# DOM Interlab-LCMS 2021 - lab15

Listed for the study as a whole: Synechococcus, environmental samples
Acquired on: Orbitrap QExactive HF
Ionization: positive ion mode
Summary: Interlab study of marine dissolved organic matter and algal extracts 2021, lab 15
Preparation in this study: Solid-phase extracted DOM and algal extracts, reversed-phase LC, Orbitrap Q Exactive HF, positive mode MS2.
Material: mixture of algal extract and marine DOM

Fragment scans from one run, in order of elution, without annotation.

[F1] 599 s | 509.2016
83.0498 <0.028>
147.0804 <0.028>
149.0601 <0.031>
149.0961 <0.029>
159.0807 <0.029>
165.0915 <0.029>
193.0861 <0.032>
215.0718 <0.029>
224.7985 <0.031>
231.1019 <0.029>
233.1322 <0.030>
265.1221 <0.036>
267.1023 <0.030>
303.3391 <0.057>
378.1115 <0.029>
447.0511 <0.027>
477.1733 <0.049>
509.1992 <1.000>

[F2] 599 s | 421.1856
171.1168 <0.043>
197.0959 <0.040>
227.1067 <0.071>
241.0863 <0.041>
241.1220 <0.049>
243.1017 <0.046>
251.1067 <0.040>
255.1016 <0.041>
269.1172 <0.043>
283.0967 <0.056>
287.1274 <0.046>
301.1072 <0.060>
303.3376 <0.098>
329.1385 <0.051>
361.1277 <0.057>
361.1570 <0.047>
389.1600 <0.074>
421.1834 <1.000>

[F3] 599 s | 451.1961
191.0696 <0.036>
218.0713 <0.040>
218.0841 <0.059>
253.1227 <0.037>
271.0969 <0.034>
281.1171 <0.034>
289.2937 <0.036>
295.1329 <0.042>
299.0912 <0.047>
299.1275 <0.040>
303.3457 <0.091>
305.1364 <0.039>
313.1430 <0.041>
317.1374 <0.034>
341.1379 <0.035>
359.1112 <0.035>
419.1702 <0.041>
451.1938 <1.000>

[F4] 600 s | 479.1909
79.0549 <0.030>
91.0548 <0.035>
93.0704 <0.036>
105.0703 <0.069>
107.0859 <0.041>
119.0858 <0.038>
133.1012 <0.031>
169.1012 <0.031>
181.0858 <0.030>
218.8356 <0.077>
285.1117 <0.033>
299.1268 <0.031>
303.3453 <0.069>
369.1330 <0.034>
419.1300 <0.033>
419.1682 <0.030>
447.1621 <0.055>
479.1880 <1.000>

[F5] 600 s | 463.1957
217.9848 <0.053>
225.1270 <0.036>
255.1017 <0.030>
277.1556 <0.030>
303.3281 <0.058>
303.3493 <0.031>
311.1271 <0.032>
315.1226 <0.029>
325.1429 <0.029>
329.1380 <0.029>
343.1538 <0.034>
353.1387 <0.031>
371.1129 <0.032>
371.1471 <0.030>
403.1389 <0.046>
431.1693 <0.062>
445.1869 <0.047>
463.1940 <1.000>

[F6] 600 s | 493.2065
121.0651 <0.027>
173.0962 <0.039>
175.0759 <0.024>
197.0960 <0.024>
201.0909 <0.023>
223.9011 <0.029>
263.1075 <0.028>
273.1118 <0.031>
283.1325 <0.027>
303.3263 <0.024>
303.3435 <0.037>
313.1431 <0.023>
327.1224 <0.030>
337.1429 <0.032>
433.1857 <0.025>
461.1428 <0.046>
461.1778 <0.044>
493.2045 <1.000>

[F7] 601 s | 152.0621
110.0604 <0.017>
110.0689 <0.026>
110.1048 <0.017>
124.0763 <0.021>
124.0841 <0.026>
124.1206 <0.017>
134.1051 <0.023>
152.0624 <1.000>

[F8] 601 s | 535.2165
109.0653 <0.035>
157.1016 <0.035>
163.0754 <0.027>
189.0910 <0.031>
205.0857 <0.029>
213.0912 <0.027>
257.1171 <0.028>
303.3291 <0.046>
303.3489 <0.032>
305.1173 <0.029>
369.1689 <0.030>
415.1417 <0.034>
461.1817 <0.034>
491.2254 <0.032>
503.1540 <0.040>
503.1918 <0.070>
517.2027 <0.027>
535.2150 <1.000>

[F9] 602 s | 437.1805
199.1122 <0.036>
211.1117 <0.037>
213.0905 <0.032>
217.8856 <0.071>
217.8985 <0.035>
257.1172 <0.032>
267.1012 <0.039>
271.0970 <0.032>
271.1329 <0.041>
303.3245 <0.040>
303.3455 <0.082>
317.1182 <0.035>
317.1373 <0.035>
327.1221 <0.045>
377.1588 <0.055>
405.1535 <0.034>
409.1630 <0.038>
437.1778 <1.000>

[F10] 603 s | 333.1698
199.1119 <0.103>
213.0911 <0.147>
213.1275 <0.100>
227.1067 <0.136>
231.1019 <0.085>
241.0860 <0.113>
241.1225 <0.108>
245.1176 <0.131>
255.1016 <0.101>
255.1377 <0.093>
259.0968 <0.099>
259.1335 <0.123>
273.1124 <0.229>
273.1489 <0.220>
301.1074 <0.114>
301.1428 <0.146>
315.1573 <0.097>
333.1674 <1.000>

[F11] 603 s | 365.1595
213.0909 <0.091>
217.0865 <0.089>
227.1065 <0.087>
231.1015 <0.059>
245.1174 <0.099>
259.1327 <0.074>
263.1067 <0.080>
273.1120 <0.114>
277.1225 <0.125>
287.1273 <0.069>
291.1016 <0.063>
291.1392 <0.100>
305.1173 <0.133>
305.1380 <0.151>
305.1540 <0.130>
333.1298 <0.098>
337.1442 <0.081>
365.1575 <1.000>

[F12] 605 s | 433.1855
225.0905 <0.033>
239.1065 <0.042>
247.1445 <0.087>
253.1222 <0.043>
267.1019 <0.050>
281.1177 <0.038>
295.1329 <0.044>
299.1276 <0.046>
303.3324 <0.059>
313.1433 <0.051>
323.1272 <0.038>
341.1358 <0.047>
355.1536 <0.039>
373.1279 <0.035>
373.1613 <0.052>
401.1594 <0.056>
415.1758 <0.044>
433.1837 <1.000>

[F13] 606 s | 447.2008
267.1381 <0.050>
295.1323 <0.060>
313.1066 <0.047>
313.1431 <0.044>
323.1278 <0.058>
327.1227 <0.052>
327.1597 <0.057>
341.1380 <0.048>
355.1176 <0.046>
355.1540 <0.055>
369.1329 <0.063>
369.1692 <0.054>
387.1443 <0.061>
387.1782 <0.074>
415.1388 <0.056>
415.1730 <0.086>
429.1889 <0.042>
447.1993 <1.000>

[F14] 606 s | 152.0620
54.9849 <0.013>
92.0581 <0.015>
95.0494 <0.014>
110.0684 <0.013>
124.0762 <0.014>
124.0841 <0.033>
134.1050 <0.015>
152.0622 <1.000>

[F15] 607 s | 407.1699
219.2170 <0.044>
227.1064 <0.049>
231.1015 <0.042>
241.1226 <0.054>
255.1016 <0.061>
259.1328 <0.041>
273.1118 <0.047>
283.1325 <0.049>
287.1268 <0.075>
297.1124 <0.049>
303.3351 <0.061>
315.1204 <0.064>
329.1371 <0.067>
333.1323 <0.046>
347.1483 <0.065>
347.1855 <0.070>
375.1416 <0.083>
407.1677 <1.000>

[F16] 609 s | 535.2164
83.0499 <0.030>
109.0651 <0.026>
133.0647 <0.028>
133.1014 <0.027>
149.0962 <0.028>
161.0961 <0.030>
163.0756 <0.032>
173.0965 <0.027>
175.0754 <0.039>
207.0654 <0.025>
211.1116 <0.025>
303.3464 <0.036>
337.1440 <0.045>
379.1532 <0.025>
491.2263 <0.032>
503.1881 <0.051>
503.2272 <0.029>
535.2149 <1.000>

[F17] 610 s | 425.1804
147.0808 <0.120>
199.0754 <0.116>
201.0915 <0.130>
277.1227 <0.142>
291.1379 <0.182>
303.3464 <0.150>
305.1540 <0.184>
319.1335 <0.112>
323.1644 <0.111>
337.1436 <0.169>
351.1586 <0.147>
365.1382 <0.176>
365.1752 <0.194>
379.1534 <0.135>
379.1902 <0.143>
393.1320 <0.168>
407.1853 <0.155>
425.1757 <1.000>

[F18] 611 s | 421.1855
173.0964 <0.040>
227.1064 <0.035>
241.0858 <0.040>
257.1171 <0.035>
269.0807 <0.040>
269.1174 <0.037>
283.1329 <0.047>
287.1273 <0.038>
288.2896 <0.045>
289.2928 <0.097>
315.1224 <0.039>
329.1379 <0.041>
343.1180 <0.036>
361.1607 <0.065>
389.1233 <0.040>
389.1582 <0.063>
403.1762 <0.042>
421.1838 <1.000>

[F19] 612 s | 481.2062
93.0704 <0.070>
95.0860 <0.055>
107.0860 <0.060>
133.1013 <0.057>
137.0963 <0.063>
173.0958 <0.077>
177.0906 <0.046>
189.0909 <0.064>
215.1073 <0.045>
271.1330 <0.075>
283.1323 <0.049>
303.3267 <0.071>
303.3473 <0.097>
315.1205 <0.048>
389.1606 <0.045>
421.1669 <0.049>
463.2093 <0.046>
481.2043 <1.000>

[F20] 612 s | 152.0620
57.9092 <0.013>
80.0436 <0.014>
95.0863 <0.016>
96.0448 <0.018>
106.0735 <0.018>
110.0609 <0.014>
110.0685 <0.017>
113.0505 <0.013>
124.0841 <0.027>
124.1125 <0.014>
130.0569 <0.012>
134.9886 <0.014>
152.0622 <1.000>

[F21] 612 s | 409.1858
201.0912 <0.099>
218.1946 <0.182>
239.1068 <0.096>
243.1017 <0.087>
243.1376 <0.097>
257.0812 <0.087>
257.1174 <0.091>
271.0961 <0.089>
289.1070 <0.117>
303.3364 <0.251>
307.1329 <0.098>
321.1119 <0.087>
321.1483 <0.097>
335.1641 <0.105>
349.1067 <0.116>
349.1452 <0.194>
349.1828 <0.171>
409.1838 <1.000>

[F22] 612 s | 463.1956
119.0859 <0.029>
137.0459 <0.028>
159.0809 <0.030>
165.0551 <0.029>
184.0736 <0.040>
227.1063 <0.032>
269.1171 <0.031>
283.1331 <0.032>
303.3275 <0.052>
303.3486 <0.039>
311.1279 <0.049>
325.1425 <0.033>
343.1537 <0.027>
389.1587 <0.029>
403.1778 <0.031>
431.1692 <0.053>
445.1857 <0.029>
463.1940 <1.000>

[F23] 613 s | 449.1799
135.0806 <0.028>
211.1117 <0.034>
219.0633 <0.051>
237.1277 <0.029>
255.1367 <0.030>
269.1167 <0.029>
272.1492 <0.041>
297.1125 <0.044>
303.3333 <0.064>
311.1278 <0.035>
329.1385 <0.035>
339.1227 <0.036>
343.1531 <0.028>
357.1335 <0.047>
371.1491 <0.033>
389.1598 <0.037>
417.1495 <0.065>
449.1782 <1.000>

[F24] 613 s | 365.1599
83.0611 <0.072>
213.0910 <0.077>
217.0860 <0.071>
227.1067 <0.084>
245.0821 <0.080>
245.1174 <0.104>
273.1122 <0.107>
277.1227 <0.080>
287.1268 <0.081>
291.1222 <0.075>
291.1384 <0.115>
303.3356 <0.090>
305.1174 <0.142>
305.1380 <0.152>
305.1543 <0.141>
333.1289 <0.107>
337.1441 <0.074>
365.1559 <1.000>

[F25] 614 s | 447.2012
219.2488 <0.043>
229.1337 <0.093>
239.1069 <0.046>
261.1602 <0.047>
267.1018 <0.049>
267.1384 <0.045>
303.3315 <0.059>
309.1127 <0.049>
323.1284 <0.042>
355.1182 <0.045>
355.1540 <0.059>
369.1324 <0.051>
373.1662 <0.039>
387.1408 <0.067>
387.1801 <0.039>
415.1385 <0.075>
415.1747 <0.066>
447.1992 <1.000>

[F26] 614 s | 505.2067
201.0911 <0.029>
203.1388 <0.036>
215.1070 <0.031>
283.0969 <0.035>
287.1396 <0.039>
293.1185 <0.029>
297.1124 <0.035>
303.3285 <0.036>
319.1653 <0.046>
349.1432 <0.029>
381.1335 <0.035>
427.1753 <0.038>
441.1537 <0.030>
461.2139 <0.029>
473.1438 <0.032>
473.1804 <0.066>
487.1962 <0.062>
505.2042 <1.000>

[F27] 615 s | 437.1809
133.1015 <0.027>
218.8362 <0.059>
239.1065 <0.026>
241.1223 <0.029>
253.1223 <0.030>
257.1168 <0.027>
285.1119 <0.036>
303.3243 <0.033>
303.3459 <0.056>
307.0961 <0.028>
309.1124 <0.027>
317.1376 <0.046>
331.1348 <0.030>
349.1797 <0.027>
363.1967 <0.031>
377.1602 <0.051>
405.1524 <0.029>
437.1780 <1.000>

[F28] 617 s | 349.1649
187.1118 <0.073>
201.0912 <0.079>
211.1117 <0.067>
215.1068 <0.090>
229.0862 <0.110>
229.1225 <0.128>
243.1021 <0.089>
257.0811 <0.074>
257.1176 <0.118>
271.1325 <0.099>
275.1281 <0.084>
289.1071 <0.169>
289.1232 <0.098>
289.1436 <0.167>
317.1371 <0.162>
321.1512 <0.088>
331.1505 <0.063>
349.1620 <1.000>

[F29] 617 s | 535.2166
95.0497 <0.035>
119.0860 <0.039>
123.0808 <0.034>
147.0805 <0.030>
175.0756 <0.028>
209.0961 <0.025>
217.1218 <0.026>
224.8001 <0.027>
269.1175 <0.025>
301.1411 <0.025>
303.3385 <0.048>
379.1535 <0.025>
475.1942 <0.041>
491.2274 <0.027>
503.1518 <0.030>
503.1887 <0.044>
503.2268 <0.037>
535.2145 <1.000>

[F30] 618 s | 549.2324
61.0241 <0.045>
95.0497 <0.035>
107.0860 <0.050>
109.0652 <0.048>
135.0805 <0.038>
149.0960 <0.035>
187.1114 <0.035>
189.0908 <0.050>
193.0854 <0.043>
229.0867 <0.036>
251.1428 <0.034>
269.1180 <0.038>
303.3420 <0.044>
333.1488 <0.033>
341.1392 <0.038>
517.1677 <0.057>
517.2057 <0.066>
549.2308 <1.000>

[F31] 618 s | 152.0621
79.0549 <0.011>
81.0705 <0.015>
94.0740 <0.016>
103.0925 <0.013>
106.0738 <0.016>
110.0685 <0.019>
124.0838 <0.015>
139.1645 <0.012>
152.0623 <1.000>

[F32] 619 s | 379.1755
173.0962 <0.084>
227.1063 <0.092>
241.0856 <0.080>
241.1226 <0.076>
245.1167 <0.080>
259.0960 <0.102>
259.1340 <0.083>
269.1172 <0.075>
287.1269 <0.096>
291.1372 <0.083>
301.1428 <0.079>
303.3425 <0.095>
319.1324 <0.135>
319.1532 <0.110>
319.1691 <0.085>
347.1457 <0.100>
351.1598 <0.089>
379.1727 <1.000>

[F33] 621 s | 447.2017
217.9061 <0.078>
253.1224 <0.035>
267.1025 <0.034>
267.1377 <0.045>
281.1178 <0.040>
281.1537 <0.038>
295.1329 <0.047>
299.1280 <0.039>
303.3353 <0.093>
313.1442 <0.034>
327.1228 <0.039>
327.1597 <0.036>
355.1540 <0.038>
387.1428 <0.059>
387.1806 <0.048>
415.1394 <0.054>
415.1750 <0.075>
447.1993 <1.000>

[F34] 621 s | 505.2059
119.0860 <0.024>
223.1116 <0.022>
291.1372 <0.022>
293.1180 <0.022>
295.1332 <0.024>
303.3444 <0.027>
321.1496 <0.026>
357.1700 <0.023>
381.1690 <0.025>
395.1474 <0.031>
413.1600 <0.025>
413.1944 <0.023>
461.2158 <0.030>
473.1799 <0.046>
473.2162 <0.025>
487.1968 <0.032>
487.2325 <0.031>
505.2042 <1.000>

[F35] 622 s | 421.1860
119.0859 <0.041>
173.0964 <0.043>
218.8815 <0.063>
227.1065 <0.043>
241.0860 <0.048>
269.1171 <0.057>
269.1534 <0.039>
283.0964 <0.039>
283.1331 <0.048>
297.1126 <0.044>
301.1439 <0.040>
303.3297 <0.046>
311.1284 <0.040>
315.1589 <0.043>
329.1384 <0.046>
361.1622 <0.061>
389.1595 <0.065>
421.1840 <1.000>

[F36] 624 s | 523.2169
107.0858 <0.040>
109.0653 <0.044>
123.0809 <0.041>
133.1015 <0.040>
149.0965 <0.057>
161.0598 <0.038>
161.0964 <0.044>
187.0757 <0.044>
193.0862 <0.048>
213.0913 <0.055>
227.1069 <0.040>
231.1021 <0.038>
245.1161 <0.047>
265.0862 <0.053>
303.3442 <0.045>
309.1479 <0.047>
491.1895 <0.065>
523.2145 <1.000>

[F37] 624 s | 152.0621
55.0525 <0.012>
66.8959 <0.013>
73.9964 <0.011>
81.0707 <0.018>
106.8474 <0.013>
110.0603 <0.015>
123.0812 <0.014>
124.0760 <0.015>
124.0842 <0.014>
152.0623 <1.000>

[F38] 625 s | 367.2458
237.1275 <0.026>
251.1067 <0.027>
261.1276 <0.031>
265.1223 <0.033>
279.1017 <0.028>
279.1382 <0.050>
289.1226 <0.032>
293.1182 <0.035>
293.1547 <0.045>
303.3399 <0.027>
307.0986 <0.031>
307.1339 <0.076>
307.1703 <0.056>
321.1499 <0.027>
335.1299 <0.033>
335.1678 <0.024>
339.1592 <0.035>
367.2457 <1.000>

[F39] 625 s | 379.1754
94.0657 <0.074>
227.1062 <0.075>
241.1221 <0.068>
259.0957 <0.097>
259.1321 <0.095>
287.0918 <0.068>
287.1269 <0.083>
291.1389 <0.075>
301.1426 <0.090>
305.1164 <0.073>
305.1557 <0.081>
319.0956 <0.080>
319.1320 <0.139>
319.1528 <0.149>
319.1694 <0.091>
347.1456 <0.116>
351.1598 <0.085>
379.1723 <1.000>

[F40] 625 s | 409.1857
201.0912 <0.080>
213.0916 <0.083>
239.1071 <0.094>
271.1337 <0.082>
275.1437 <0.097>
289.1225 <0.081>
303.3378 <0.145>
307.1334 <0.094>
317.1384 <0.078>
321.1489 <0.127>
335.1647 <0.102>
338.1745 <0.079>
349.1465 <0.169>
349.1799 <0.125>
363.1597 <0.080>
377.1588 <0.113>
381.1692 <0.105>
409.1835 <1.000>

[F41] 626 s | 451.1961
169.0432 <0.059>
189.0910 <0.034>
221.9838 <0.030>
231.1015 <0.035>
243.1023 <0.039>
245.0806 <0.029>
253.1223 <0.031>
257.1171 <0.032>
271.1332 <0.030>
281.1177 <0.040>
285.1486 <0.034>
303.3450 <0.053>
313.1069 <0.040>
331.1330 <0.031>
359.1490 <0.037>
373.1635 <0.029>
391.1526 <0.030>
451.1940 <1.000>

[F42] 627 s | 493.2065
85.0653 <0.035>
93.0703 <0.040>
105.0706 <0.045>
117.0702 <0.038>
119.0859 <0.069>
129.0703 <0.030>
133.1014 <0.031>
143.0857 <0.050>
157.1014 <0.041>
159.1174 <0.042>
171.1169 <0.029>
173.0964 <0.030>
212.9773 <0.040>
229.1224 <0.029>
303.3380 <0.045>
449.2144 <0.029>
461.1800 <0.063>
493.2040 <1.000>

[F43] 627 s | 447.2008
219.2189 <0.039>
253.1225 <0.038>
267.1382 <0.041>
281.1177 <0.045>
283.1335 <0.040>
295.1323 <0.061>
303.3337 <0.061>
313.1432 <0.044>
323.1279 <0.041>
327.1228 <0.038>
355.1174 <0.038>
355.1544 <0.047>
373.1645 <0.038>
387.1440 <0.041>
387.1808 <0.052>
415.1388 <0.045>
415.1754 <0.081>
447.1994 <1.000>

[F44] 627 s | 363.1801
215.1072 <0.084>
225.0912 <0.074>
229.0868 <0.074>
229.1224 <0.091>
243.1011 <0.097>
257.1169 <0.089>
271.0968 <0.111>
271.1330 <0.109>
285.1486 <0.083>
289.1062 <0.075>
289.1431 <0.072>
303.1219 <0.186>
303.1382 <0.078>
303.1554 <0.149>
331.1153 <0.124>
331.1524 <0.131>
345.1663 <0.083>
363.1783 <1.000>

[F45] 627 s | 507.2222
93.0703 <0.033>
95.0497 <0.032>
121.0653 <0.031>
135.0807 <0.033>
145.1012 <0.042>
157.1018 <0.032>
159.0804 <0.032>
163.0754 <0.040>
173.0963 <0.039>
183.1162 <0.030>
241.0859 <0.030>
241.1219 <0.033>
263.1425 <0.031>
303.3433 <0.049>
447.2017 <0.037>
471.2733 <0.042>
475.1919 <0.043>
507.2199 <1.000>

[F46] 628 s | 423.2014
145.1013 <0.092>
161.0965 <0.093>
218.8533 <0.122>
225.0912 <0.092>
229.1227 <0.099>
257.1171 <0.092>
271.0963 <0.099>
271.1332 <0.107>
285.1126 <0.097>
303.3345 <0.195>
313.1072 <0.092>
335.1274 <0.090>
335.1649 <0.102>
349.1808 <0.110>
363.1594 <0.165>
363.1950 <0.108>
395.1847 <0.112>
423.1989 <1.000>

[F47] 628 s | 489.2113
145.1012 <0.036>
159.0805 <0.037>
171.0806 <0.040>
267.1022 <0.031>
303.3324 <0.044>
309.1477 <0.035>
323.1281 <0.040>
351.1574 <0.040>
365.1740 <0.030>
411.1799 <0.035>
429.1577 <0.039>
429.1916 <0.044>
457.1488 <0.045>
457.1850 <0.053>
457.2184 <0.035>
471.2034 <0.031>
471.2382 <0.031>
489.2098 <1.000>

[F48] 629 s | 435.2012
173.0963 <0.042>
199.1120 <0.042>
215.1067 <0.042>
227.1068 <0.044>
239.0001 <0.105>
241.1221 <0.045>
289.2922 <0.047>
297.1120 <0.043>
297.1487 <0.047>
303.3321 <0.068>
337.0366 <0.044>
343.1171 <0.047>
343.1544 <0.052>
357.1329 <0.043>
357.1699 <0.044>
375.1808 <0.043>
403.1751 <0.063>
435.1995 <1.000>

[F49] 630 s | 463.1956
137.0457 <0.045>
189.0913 <0.026>
205.0857 <0.028>
253.1222 <0.027>
269.1167 <0.035>
283.1326 <0.028>
297.1493 <0.028>
311.1277 <0.038>
325.1432 <0.027>
339.1218 <0.026>
353.1368 <0.027>
357.1342 <0.026>
357.1693 <0.027>
371.1492 <0.040>
385.1640 <0.027>
403.1750 <0.043>
431.1690 <0.045>
463.1933 <1.000>

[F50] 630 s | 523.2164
105.0702 <0.032>
109.0653 <0.035>
121.0656 <0.041>
127.0758 <0.032>
133.1013 <0.033>
161.0958 <0.039>
173.0960 <0.040>
175.0753 <0.040>
177.0910 <0.041>
203.0701 <0.031>
213.0912 <0.033>
243.1018 <0.039>
247.0965 <0.033>
253.1222 <0.033>
285.1123 <0.033>
303.3326 <0.061>
491.1895 <0.033>
523.2144 <1.000>

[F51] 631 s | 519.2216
83.0498 <0.029>
145.1010 <0.030>
147.0807 <0.031>
151.0756 <0.027>
175.0752 <0.035>
215.1070 <0.039>
287.1395 <0.062>
303.3433 <0.034>
363.1592 <0.029>
395.1488 <0.030>
409.1635 <0.027>
413.1573 <0.037>
427.1748 <0.039>
469.1864 <0.027>
487.1582 <0.028>
487.1947 <0.080>
501.3382 <0.041>
519.2200 <1.000>

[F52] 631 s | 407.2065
153.0662 <0.104>
219.0199 <0.116>
227.1067 <0.088>
241.1224 <0.081>
255.1022 <0.080>
269.1176 <0.095>
273.1125 <0.092>
287.1273 <0.125>
297.1125 <0.073>
297.1489 <0.075>
301.1436 <0.078>
303.3354 <0.141>
315.1227 <0.105>
347.1279 <0.083>
347.1488 <0.108>
347.1659 <0.075>
375.1397 <0.124>
407.2048 <1.000>

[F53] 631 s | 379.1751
199.1114 <0.058>
227.1068 <0.095>
241.1223 <0.087>
245.1178 <0.082>
259.1320 <0.081>
269.1163 <0.065>
277.1217 <0.058>
287.1270 <0.096>
291.1375 <0.065>
301.1427 <0.064>
305.1372 <0.066>
305.1561 <0.077>
319.1322 <0.107>
319.1528 <0.129>
319.1692 <0.077>
347.1270 <0.060>
347.1445 <0.104>
379.1724 <1.000>

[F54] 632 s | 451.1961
147.0806 <0.029>
159.0806 <0.026>
169.0431 <0.046>
189.0913 <0.029>
219.7604 <0.056>
239.1067 <0.029>
243.1022 <0.036>
271.1326 <0.027>
273.1117 <0.028>
299.1270 <0.031>
303.3286 <0.036>
303.3489 <0.035>
323.1270 <0.037>
331.1337 <0.027>
391.1523 <0.036>
391.1762 <0.029>
419.1691 <0.063>
451.1939 <1.000>

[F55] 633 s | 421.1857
123.0807 <0.033>
137.0458 <0.064>
201.0913 <0.034>
213.0909 <0.037>
227.1065 <0.045>
251.1067 <0.038>
255.1017 <0.042>
269.1177 <0.044>
269.1534 <0.033>
283.1332 <0.036>
287.1276 <0.047>
301.1433 <0.043>
329.1387 <0.051>
343.1535 <0.034>
347.1485 <0.037>
361.1270 <0.035>
389.1577 <0.082>
421.1834 <1.000>

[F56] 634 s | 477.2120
53.0220 <0.031>
83.0496 <0.031>
93.0703 <0.032>
159.0804 <0.032>
255.1004 <0.029>
283.1337 <0.030>
303.3354 <0.074>
307.1325 <0.033>
311.1276 <0.036>
339.1594 <0.034>
371.1483 <0.029>
385.1637 <0.036>
399.1802 <0.030>
403.1740 <0.030>
417.1907 <0.041>
445.1837 <0.067>
445.2446 <0.035>
477.2095 <1.000>

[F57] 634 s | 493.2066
79.0549 <0.057>
91.0549 <0.051>
93.0705 <0.080>
95.0861 <0.057>
105.0703 <0.075>
117.0702 <0.080>
119.0859 <0.048>
121.0652 <0.044>
129.0701 <0.048>
135.0806 <0.056>
143.0860 <0.048>
157.1013 <0.052>
169.1012 <0.051>
171.1168 <0.041>
211.1484 <0.066>
303.3439 <0.075>
461.1769 <0.052>
493.2045 <1.000>

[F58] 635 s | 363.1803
187.1116 <0.063>
197.0960 <0.066>
215.1065 <0.091>
229.1226 <0.073>
243.1020 <0.111>
243.1382 <0.077>
257.1166 <0.081>
271.0964 <0.108>
271.1331 <0.084>
285.1121 <0.083>
285.1483 <0.078>
289.1427 <0.075>
303.1216 <0.146>
303.1379 <0.092>
303.1582 <0.179>
331.1146 <0.102>
331.1512 <0.126>
363.1778 <1.000>

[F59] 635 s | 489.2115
109.0654 <0.030>
121.1013 <0.033>
133.1014 <0.038>
189.0910 <0.037>
277.1221 <0.032>
281.1175 <0.039>
303.3354 <0.037>
309.1494 <0.035>
353.1394 <0.034>
369.1346 <0.033>
397.1637 <0.042>
415.1761 <0.039>
429.1558 <0.032>
429.1899 <0.040>
457.1472 <0.037>
457.1863 <0.065>
471.1997 <0.047>
489.2098 <1.000>

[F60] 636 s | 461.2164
109.0652 <0.038>
253.1228 <0.040>
267.1018 <0.040>
281.1175 <0.046>
295.0971 <0.048>
303.3380 <0.047>
309.1122 <0.041>
309.1490 <0.045>
323.1279 <0.040>
369.1319 <0.043>
383.1856 <0.051>
401.1591 <0.065>
401.1957 <0.062>
417.2251 <0.041>
429.1544 <0.077>
429.1902 <0.103>
443.2074 <0.055>
461.2149 <1.000>
